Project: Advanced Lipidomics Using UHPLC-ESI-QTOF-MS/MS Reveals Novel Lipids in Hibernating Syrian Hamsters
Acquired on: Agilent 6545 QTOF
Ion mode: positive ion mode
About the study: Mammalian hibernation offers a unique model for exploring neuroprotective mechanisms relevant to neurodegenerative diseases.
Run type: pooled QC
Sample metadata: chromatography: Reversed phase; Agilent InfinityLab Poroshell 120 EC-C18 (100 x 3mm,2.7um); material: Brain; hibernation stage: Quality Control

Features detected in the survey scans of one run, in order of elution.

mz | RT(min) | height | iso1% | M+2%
287.208 | 8.63 | 9.9e2 | - | -
228.179 | 8.63 | 7.7e2 | - | -
887.561 | 8.65 | 4.1e3 | 55 | 18
909.542 | 8.65 | 2.0e3 | 53 | -
865.579 | 8.65 | 1.0e3 | - | -
152.107 | 8.65 | 8.0e2 | - | -
986.504 | 8.65 | 7.9e2 | - | -
882.522 | 8.66 | 2.7e3 | 56 | -
794.569 | 8.66 | 1.3e3 | - | -
105.029 | 8.66 | 1.1e3 | - | -
930.604 | 8.66 | 9.8e2 | 78 | -
477.368 | 8.66 | 7.8e2 | - | -
812.660 | 8.68 | 1.9e3 | - | -
904.503 | 8.68 | 1.8e3 | - | -
176.139 | 8.68 | 8.8e2 | - | -
190.942 | 8.68 | 8.4e2 | - | -
754.538 | 8.70 | 2.0e3 | 48 | -
794.649 | 8.70 | 1.2e3 | 59 | -
167.154 | 8.70 | 1.1e3 | - | -
704.522 | 8.71 | 1.5e3 | 56 | -
234.185 | 8.71 | 8.5e2 | - | -
742.574 | 8.73 | 2.2e3 | - | -
241.003 | 8.73 | 1.2e3 | - | -
631.565 | 8.73 | 1.1e3 | 55 | -
798.655 | 8.73 | 9.5e2 | - | -
254.139 | 8.73 | 8.7e2 | - | -
830.638 | 8.75 | 6.7e3 | 54 | -
776.626 | 8.75 | 5.0e3 | 52 | 14
758.650 | 8.75 | 1.8e3 | 59 | -
430.292 | 8.75 | 1.7e3 | - | -
816.623 | 8.75 | 1.4e3 | - | -
740.555 | 8.75 | 1.0e3 | 69 | -
856.582 | 8.75 | 1.0e3 | - | -
696.493 | 8.75 | 9.8e2 | - | -
903.488 | 8.75 | 9.3e2 | - | -
316.234 | 8.75 | 8.1e2 | - | -
471.322 | 8.75 | 8.0e2 | - | -
892.653 | 8.76 | 6.5e3 | 50 | 16
900.509 | 8.76 | 3.7e3 | 50 | 20
674.512 | 8.76 | 3.2e3 | 49 | -
